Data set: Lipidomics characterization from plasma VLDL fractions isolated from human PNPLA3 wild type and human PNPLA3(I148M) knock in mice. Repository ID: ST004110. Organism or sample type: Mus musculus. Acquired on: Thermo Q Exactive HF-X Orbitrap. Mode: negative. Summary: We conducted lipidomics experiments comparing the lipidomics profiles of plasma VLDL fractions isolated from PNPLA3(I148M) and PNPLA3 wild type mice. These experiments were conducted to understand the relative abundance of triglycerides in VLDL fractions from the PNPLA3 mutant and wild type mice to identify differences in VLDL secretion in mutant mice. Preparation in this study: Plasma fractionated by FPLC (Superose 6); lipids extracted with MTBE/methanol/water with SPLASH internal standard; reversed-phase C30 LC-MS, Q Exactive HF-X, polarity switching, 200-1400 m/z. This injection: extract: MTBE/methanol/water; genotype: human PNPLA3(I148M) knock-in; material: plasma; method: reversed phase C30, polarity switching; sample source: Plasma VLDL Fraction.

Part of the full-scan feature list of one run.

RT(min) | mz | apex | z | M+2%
23.58 | 300.9761 | 9.3e4 | - | -
23.58 | 249.2187 | 8.7e4 | - | -
23.58 | 372.1268 | 7.7e4 | - | -
23.59 | 539.5055 | 1.0e5 | - | -
23.59 | 294.9535 | 9.7e4 | - | -
23.59 | 570.8901 | 9.2e4 | - | -
23.59 | 892.8768 | 9.1e4 | - | -
23.59 | 229.9160 | 8.7e4 | - | -
23.59 | 510.4980 | 8.1e4 | - | -
23.60 | 386.1301 | 1.2e5 | - | -
23.60 | 249.1197 | 9.3e4 | - | -
23.60 | 246.1211 | 9.2e4 | - | -
23.63 | 498.7848 | 1.4e5 | - | -
23.63 | 230.0414 | 9.2e4 | - | -
23.63 | 446.9063 | 8.5e4 | - | -
23.63 | 494.8533 | 8.3e4 | - | -
23.65 | 224.9179 | 1.9e5 | - | -
23.65 | 247.0940 | 1.3e5 | - | -
23.65 | 239.1292 | 7.9e4 | - | -
23.65 | 325.0342 | 6.6e4 | - | -
23.66 | 586.8380 | 1.3e5 | - | -
23.66 | 548.8825 | 8.5e4 | - | -
23.66 | 361.1487 | 7.1e4 | - | -
23.68 | 248.9378 | 1.9e5 | - | -
23.68 | 744.5985 | 1.0e5 | - | -
23.68 | 454.4354 | 9.8e4 | - | -
23.69 | 467.9482 | 1.0e5 | - | -
23.69 | 317.9658 | 9.5e4 | - | -
23.69 | 440.4195 | 8.6e4 | - | -
23.69 | 269.1401 | 8.5e4 | - | -
23.69 | 780.7531 | 7.8e4 | - | -
23.71 | 506.8723 | 9.0e4 | - | -
23.71 | 212.9877 | 6.8e4 | - | -
23.71 | 417.1746 | 6.4e4 | - | -
23.72 | 200.9191 | 9.2e4 | - | -
23.72 | 620.8645 | 8.8e4 | - | -
23.74 | 236.9298 | 1.4e5 | - | -
23.74 | 514.4547 | 1.2e5 | - | -
23.74 | 458.8949 | 1.1e5 | - | -
23.74 | 840.9464 | 1.0e5 | - | -
23.74 | 544.9673 | 9.8e4 | - | -
23.74 | 304.1266 | 9.7e4 | - | -
23.74 | 371.1686 | 9.6e4 | - | -
23.75 | 331.1129 | 1.4e5 | - | -
23.75 | 229.9374 | 1.0e5 | - | -
23.75 | 736.5863 | 9.9e4 | - | -
23.75 | 286.1161 | 9.7e4 | - | -
23.75 | 522.9107 | 8.9e4 | - | -
23.75 | 606.8483 | 7.2e4 | - | -
23.75 | 864.8456 | 6.9e4 | - | -
23.77 | 249.1497 | 1.3e5 | - | -
23.77 | 756.9459 | 1.2e5 | - | -
23.77 | 570.5171 | 8.4e4 | - | -
23.77 | 727.5992 | 8.1e4 | - | -
23.79 | 243.0603 | 1.4e5 | - | -
23.79 | 891.8745 | 1.0e5 | - | -
23.79 | 521.9149 | 9.2e4 | - | -
23.79 | 250.1604 | 8.1e4 | - | -
23.81 | 710.6501 | 9.1e4 | - | -
23.81 | 262.9895 | 8.7e4 | - | -
23.81 | 472.9112 | 8.3e4 | - | -
23.81 | 444.9736 | 8.0e4 | - | -
23.81 | 586.9043 | 6.9e4 | - | -
23.82 | 594.9639 | 1.7e5 | - | -
23.82 | 250.9642 | 8.4e4 | - | -
23.82 | 323.0359 | 8.0e4 | - | -
23.84 | 262.1238 | 1.0e5 | - | -
23.84 | 384.0838 | 8.8e4 | - | -
23.84 | 341.1580 | 7.8e4 | - | -
23.85 | 542.8557 | 1.0e5 | - | -
23.87 | 798.6073 | 1.3e5 | - | -
23.87 | 253.0891 | 1.1e5 | - | -
23.87 | 202.9179 | 8.8e4 | - | -
23.87 | 265.1478 | 7.8e4 | - | -
23.88 | 248.7304 | 1.6e5 | - | -
23.88 | 713.6212 | 1.2e5 | - | -
23.88 | 570.8900 | 1.0e5 | - | -
23.88 | 646.8581 | 7.4e4 | - | -
23.88 | 231.0484 | 6.7e4 | - | -
23.90 | 428.1017 | 1.2e5 | - | -
23.90 | 486.4235 | 1.1e5 | - | -
23.90 | 333.9386 | 1.0e5 | - | -
23.90 | 219.1095 | 8.8e4 | - | -
23.91 | 500.9069 | 1.2e5 | - | -
23.91 | 362.8761 | 1.0e5 | - | -
23.91 | 255.1097 | 7.9e4 | - | -
23.91 | 208.0492 | 5.2e4 | - | -
23.93 | 258.1212 | 1.1e5 | - | -
23.93 | 399.9604 | 1.0e5 | - | -
23.93 | 208.0725 | 8.5e4 | - | -
23.94 | 510.8825 | 1.3e5 | - | -
23.94 | 840.9463 | 6.6e4 | - | -
23.95 | 269.1400 | 1.1e5 | - | -
23.95 | 361.1485 | 9.9e4 | - | -
23.95 | 385.1345 | 8.4e4 | - | -
23.95 | 365.1349 | 8.1e4 | - | -
23.97 | 835.8129 | 1.5e5 | - | -
23.97 | 344.0910 | 1.2e5 | - | -
23.97 | 383.1187 | 6.0e4 | - | -
23.98 | 838.9488 | 1.4e5 | - | -
23.98 | 315.1035 | 9.8e4 | - | -
24.00 | 224.9179 | 2.0e5 | - | -
24.00 | 529.4723 | 9.2e4 | - | -
24.01 | 221.1542 | 7.5e4 | - | -
24.01 | 371.1689 | 7.2e4 | - | -
24.03 | 490.8590 | 9.1e4 | - | -
24.03 | 257.1255 | 7.5e4 | - | -
24.04 | 241.0946 | 1.3e5 | - | -
24.04 | 548.8828 | 9.0e4 | - | -
24.04 | 300.9760 | 7.2e4 | - | -
24.06 | 383.3534 | 9.7e4 | - | -
24.07 | 756.9465 | 1.0e5 | - | -
24.07 | 225.8970 | 1.0e5 | - | -
24.09 | 593.5890 | 9.3e4 | - | -
24.09 | 400.1093 | 9.3e4 | - | -
24.09 | 494.9705 | 7.7e4 | - | -
24.09 | 202.9287 | 5.4e4 | - | -
24.10 | 472.9361 | 1.1e5 | - | -
24.10 | 229.9374 | 6.3e4 | - | -
24.12 | 427.1565 | 9.5e4 | - | -
24.12 | 301.5244 | 8.2e4 | - | -
24.12 | 584.8409 | 6.3e4 | - | -
24.13 | 236.9299 | 1.5e5 | - | -
24.13 | 736.5864 | 9.4e4 | - | -
24.13 | 267.0105 | 6.9e4 | - | -
24.14 | 308.9162 | 8.9e4 | - | -
24.14 | 334.9976 | 7.7e4 | - | -
24.14 | 208.0493 | 6.7e4 | - | -
24.17 | 358.0869 | 1.1e5 | - | -
24.17 | 492.8562 | 1.0e5 | - | -
24.17 | 458.8946 | 1.0e5 | - | -
24.17 | 681.6397 | 9.4e4 | - | -
24.17 | 215.1281 | 7.4e4 | - | -
24.19 | 539.5054 | 1.0e5 | - | -
24.19 | 567.5370 | 9.9e4 | - | -
24.19 | 362.8762 | 9.4e4 | - | -
24.19 | 300.1315 | 7.8e4 | - | -
24.20 | 510.8825 | 1.1e5 | - | -
24.20 | 258.1212 | 8.0e4 | - | -
24.20 | 246.1211 | 7.9e4 | - | -
24.22 | 224.9197 | 1.9e5 | - | -
24.22 | 814.6021 | 1.8e5 | - | -
24.22 | 500.9070 | 1.1e5 | - | -
24.22 | 208.0725 | 8.5e4 | - | -
24.23 | 276.1037 | 1.1e5 | - | -
24.23 | 301.5282 | 7.6e4 | - | -
24.25 | 542.4863 | 1.4e5 | - | -
24.25 | 243.1173 | 9.6e4 | - | -
24.26 | 247.0941 | 1.3e5 | - | -
24.26 | 313.0466 | 1.2e5 | - | -
24.26 | 315.1035 | 8.9e4 | - | -
24.26 | 202.9179 | 8.9e4 | - | -
24.26 | 494.9710 | 7.7e4 | - | -
24.26 | 444.9730 | 7.3e4 | - | -
24.28 | 248.8299 | 1.2e5 | - | -
24.28 | 440.4194 | 9.8e4 | - | -
24.28 | 557.5032 | 8.4e4 | - | -
24.28 | 653.6090 | 8.0e4 | - | -
24.29 | 333.9386 | 1.1e5 | - | -
24.29 | 331.1129 | 1.1e5 | - | -
24.29 | 257.9396 | 9.5e4 | - | -
24.29 | 588.8356 | 9.1e4 | - | -
24.29 | 371.1689 | 8.5e4 | - | -
24.29 | 365.1351 | 6.9e4 | - | -
24.30 | 863.8439 | 1.2e5 | - | -
24.30 | 585.5356 | 6.8e4 | - | -
24.32 | 807.7806 | 1.1e5 | - | -
24.32 | 492.8562 | 1.1e5 | - | -
24.32 | 378.9187 | 1.0e5 | - | -
24.32 | 375.1642 | 8.5e4 | - | -
24.32 | 390.8711 | 8.1e4 | - | -
24.32 | 840.9463 | 7.9e4 | - | -
24.32 | 578.8699 | 7.7e4 | - | -
24.33 | 572.8884 | 9.6e4 | - | -
24.33 | 456.8981 | 9.1e4 | - | -
24.33 | 262.1237 | 8.7e4 | - | -
24.33 | 506.8726 | 6.6e4 | - | -
24.33 | 505.9039 | 6.4e4 | - | -
24.35 | 426.9852 | 1.1e5 | - | -
24.35 | 852.9648 | 1.0e5 | - | -
24.35 | 262.9895 | 1.0e5 | - | -
24.35 | 525.4712 | 1.0e5 | - | -
24.35 | 257.1254 | 9.4e4 | - | -
24.35 | 304.1269 | 7.6e4 | - | -
24.36 | 237.0877 | 8.6e4 | - | -
24.38 | 258.1214 | 9.3e4 | - | -
24.38 | 247.7948 | 8.8e4 | - | -
24.38 | 864.8453 | 7.7e4 | - | -
24.39 | 736.5858 | 1.2e5 | - | -
24.39 | 314.1091 | 1.1e5 | - | -
24.39 | 454.4355 | 9.9e4 | - | -
24.39 | 719.5873 | 9.4e4 | - | -
24.39 | 427.1567 | 8.9e4 | - | -
24.39 | 203.0204 | 8.6e4 | - | -
24.39 | 710.6502 | 8.6e4 | - | -
24.39 | 1029.8727 | 6.6e4 | - | -
24.41 | 442.8947 | 1.3e5 | - | -
24.41 | 294.9536 | 1.1e5 | - | -
24.41 | 225.8970 | 1.1e5 | - | -
24.41 | 727.6003 | 6.9e4 | - | -
